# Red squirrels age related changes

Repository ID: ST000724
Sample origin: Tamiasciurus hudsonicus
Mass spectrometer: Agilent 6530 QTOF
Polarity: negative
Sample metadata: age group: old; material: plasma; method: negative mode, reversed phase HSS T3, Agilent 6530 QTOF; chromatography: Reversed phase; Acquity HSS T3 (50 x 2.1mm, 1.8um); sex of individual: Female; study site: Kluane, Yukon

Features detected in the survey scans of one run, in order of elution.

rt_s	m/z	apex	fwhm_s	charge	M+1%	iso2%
1175	335.222	3.4e3	5	1	27	-
1175	637.357	1.4e3	6	1	50	-
1177	215.165	8.2e3	5	-	-	-
1177	315.253	3.6e3	5	1	26	-
1177	521.240	1.5e3	5	-	-	-
1177	179.055	1.3e3	30	-	-	-
1177	235.858	1.3e3	67	-	-	-
1177	553.301	2.0e3	10	-	-	-
1177	301.201	1.9e3	6	-	-	-
1178	164.926	2.2e3	86	-	-	-
1179	201.889	1.8e3	118	-	-	-
1179	347.207	1.5e3	7	-	-	-
1181	134.889	2.3e3	7	-	-	-
1181	611.367	2.2e3	4	-	-	-
1181	995.659	1.4e3	4	1	66	67
1181	578.308	1.4e3	4	1	30	-
1181	542.332	1.3e3	6	-	-	-
1182	248.961	1.6e3	29	-	-	-
1183	309.207	1.3e3	9	-	-	-
1184	287.221	2.2e3	4	-	-	-
1184	359.208	1.9e3	6	-	-	-
1184	317.211	1.8e3	5	-	-	-
1184	279.867	1.6e3	48	-	-	-
1184	317.214	1.8e3	5	-	-	-
1185	604.327	3.5e3	5	1	38	14
1185	627.376	2.4e3	5	1	36	-
1185	134.864	1.5e3	12	-	-	-
1186	507.260	2.3e3	9	1	40	-
1186	384.221	1.3e3	5	-	-	-
1186	463.270	1.3e3	3	-	-	-
1187	375.203	5.8e3	7	1	17	-
1187	523.328	4.1e3	5	1	36	-
1187	513.296	1.7e3	4	1	51	-
1187	243.196	4.4e3	5	1	22	-
1188	315.199	2.0e3	4	1	22	-
1188	267.849	1.3e3	38	-	-	-
1189	479.192	2.7e3	6	1	25	-
1190	483.286	2.1e3	5	-	-	-
1190	407.279	2.0e3	5	-	-	-
1191	239.165	7.1e3	5	1	16	-
1191	233.154	5.5e3	5	1	18	-
1191	313.238	2.5e3	10	1	18	-
1192	287.223	1.9e3	7	-	-	-
1192	351.088	1.5e3	5	-	-	-
1193	604.328	3.6e3	5	1	39	14
1193	495.262	1.4e3	7	1	32	-
1194	289.124	1.4e3	6	-	-	-
1195	269.839	2.1e3	84	-	-	-
1197	117.929	1.7e3	47	-	-	-
1197	267.197	1.3e3	5	-	-	-
1197	241.180	2.3e3	5	-	-	-
1197	287.612	1.4e3	25	-	-	-
1197	246.073	1.3e3	6	-	-	-
1198	433.259	6.1e3	4	1	29	-
1198	621.365	3.0e3	5	1	42	19
1198	483.243	2.0e3	6	-	-	-
1199	982.990	3.5e3	2	1	19	-
1199	580.325	1.9e3	4	1	31	-
1199	956.974	1.6e3	9	-	-	-
1199	345.170	1.3e3	6	-	-	-
1200	134.889	2.6e3	6	-	-	-
1201	110.976	1.9e3	164	-	-	-
1201	827.554	6.3e3	4	1	45	17
1201	604.203	4.7e3	5	1	43	70
1201	651.484	4.0e3	4	1	40	-
1201	415.196	3.5e3	5	1	22	-
1201	640.180	2.7e3	5	1	40	-
1201	611.290	2.1e3	6	1	53	-
1201	405.166	1.4e3	5	-	-	-
1202	642.177	3.1e3	5	1	32	-
1202	542.333	2.5e3	6	1	41	-
1202	614.234	1.6e3	5	-	-	-
1203	624.261	1.9e3	6	1	63	-
1203	413.218	3.6e3	7	1	25	-
1203	134.893	2.9e3	21	-	-	-
1203	473.266	1.9e3	4	1	33	44
1204	483.289	2.9e3	4	-	-	-
1204	495.260	2.6e3	5	1	35	-
1205	583.313	6.8e3	5	1	41	-
1206	641.354	1.6e3	15	1	44	-
1206	271.837	1.4e3	7	-	-	-
1207	625.359	2.9e3	19	1	36	12
1207	397.223	1.5e3	10	-	-	-
1207	146.935	1.3e3	16	-	-	-
1208	309.207	5.2e3	5	1	24	-
1208	287.222	1.3e3	6	1	22	-
1209	271.835	2.0e3	15	-	-	-
1209	430.317	2.0e3	5	1	34	-
1209	279.867	1.6e3	23	-	-	-
1210	566.278	1.4e3	10	-	-	-
1210	413.224	1.8e3	3	-	-	-
1210	201.889	1.6e3	24	-	-	-
1211	407.280	1.7e3	6	1	30	-
1212	627.373	2.2e3	5	1	40	-
1212	257.175	2.0e3	5	-	-	-
1214	391.285	4.6e3	5	1	37	-
1214	203.885	1.3e3	15	-	-	-
1214	215.869	2.2e3	26	-	-	-
1214	607.351	1.3e3	21	-	-	-
1215	163.897	2.6e3	122	-	-	-
1215	379.211	1.6e3	5	-	-	-
1215	347.198	1.5e3	5	-	-	-
1215	219.848	1.5e3	15	-	-	-
1215	233.153	1.3e3	5	-	-	-
1215	467.300	1.5e3	5	-	-	-
1215	246.074	1.4e3	23	-	-	-
1216	248.961	1.7e3	45	-	-	-
1217	221.844	1.4e3	23	-	-	-
1217	288.620	4.4e3	155	2	35	-
1217	471.256	3.1e3	6	1	38	11
1218	219.846	1.3e3	6	-	-	-
1218	243.196	4.5e3	5	1	18	-
1219	175.020	1.5e3	4	-	-	-
1219	379.244	1.4e3	3	-	-	-
1220	242.946	1.9e3	37	-	-	-
1220	215.165	1.8e3	10	-	-	-
1220	413.220	6.3e3	6	1	25	-
1221	679.370	1.5e3	10	1	40	-
1221	287.612	1.4e3	18	-	-	-
1221	283.191	3.2e3	4	1	21	-
1221	233.862	2.0e3	21	-	-	-
1222	145.928	1.5e3	96	-	-	-
1223	447.260	2.2e3	5	-	-	-
1224	160.842	2.7e3	44	-	-	-
1224	678.370	2.2e3	10	-	-	-
1225	771.454	7.0e3	4	1	38	13
1225	443.182	6.0e3	5	1	25	33
1225	421.200	4.9e3	5	1	26	32
1225	521.199	3.1e3	6	1	29	-
1225	449.214	2.3e3	4	-	-	-
1225	485.150	2.1e3	5	-	-	-
1225	511.174	1.8e3	5	-	-	-
1225	386.400	1.4e3	3	-	-	-
1225	162.839	2.7e3	55	-	-	-
1225	449.221	2.1e3	5	1	31	-
1225	793.436	2.0e3	4	1	55	-
1225	515.180	1.7e3	5	1	41	-
1225	511.166	1.5e3	4	1	37	-
1226	271.191	4.7e3	5	1	14	-
1226	609.364	2.0e3	16	-	-	-
1227	257.131	3.3e3	6	-	-	-
1228	242.946	1.4e3	6	-	-	-
1228	136.893	1.3e3	21	-	-	-
1229	313.238	4.9e3	5	1	22	-
1229	239.165	1.3e3	6	-	-	-
1229	134.893	3.0e3	10	-	-	-
1229	219.847	1.6e3	13	-	-	-
1230	525.343	4.1e3	6	1	39	-
1230	515.313	1.7e3	5	1	41	38
1230	269.839	1.4e3	8	-	-	-
1230	255.822	1.6e3	7	-	-	-
1230	280.622	1.4e3	10	-	-	-
1231	433.201	7.1e3	5	1	27	40
1231	475.306	3.5e3	4	1	31	-
1231	527.182	2.3e3	4	1	56	-
1231	485.260	2.1e3	21	1	39	-
1232	533.201	4.3e3	6	-	-	-
1232	817.435	4.1e3	4	1	50	16
1232	497.151	2.4e3	6	1	38	-
1232	523.170	2.1e3	3	-	-	-
1232	455.182	7.5e3	5	1	28	37
1232	215.870	1.7e3	5	-	-	-
1232	129.936	1.6e3	59	-	-	-
1233	311.223	2.1e3	4	-	-	-
1234	805.510	6.2e3	4	1	48	18
1234	627.374	3.4e3	5	1	47	13
1234	827.492	3.2e3	4	1	56	-
1235	568.121	1.8e3	4	1	38	108
1235	467.238	5.1e3	5	1	28	-
1235	507.207	2.8e3	6	1	44	-
1235	542.170	1.4e3	5	-	-	-
1236	498.290	7.8e3	9	1	28	10
1236	543.255	5.4e3	6	1	33	-
1236	532.146	4.8e3	5	-	-	-
1236	537.236	4.4e3	6	1	37	-
1236	895.506	3.1e3	4	1	59	45
1236	905.531	2.8e3	5	1	56	-
1236	526.180	2.0e3	5	-	-	-
1236	605.228	1.6e3	6	-	-	-
1236	136.891	1.4e3	5	-	-	-
1236	899.518	1.3e3	4	1	56	-
1236	534.146	3.6e3	4	1	54	-
1236	503.268	2.8e3	5	1	39	24
1236	568.124	2.0e3	5	1	34	95
1236	552.204	1.7e3	5	-	-	-
1236	611.242	1.6e3	8	1	32	-
1236	547.198	1.4e3	6	-	-	-
1236	468.298	1.4e3	6	-	-	-
1237	293.179	1.4e3	14	-	-	-
1237	457.272	4.0e3	5	1	32	42
1237	623.374	2.8e3	4	1	40	-
1238	317.211	1.8e3	12	1	31	-
1238	243.196	1.8e3	5	-	-	-
1239	289.121	1.7e3	16	-	-	-
1239	426.134	6.3e3	5	1	36	8
1239	134.891	2.8e3	12	-	-	-
1239	178.975	1.4e3	27	-	-	-
1240	215.869	1.7e3	31	-	-	-
1241	335.223	6.7e3	5	1	29	12
1241	117.928	1.8e3	49	-	-	-
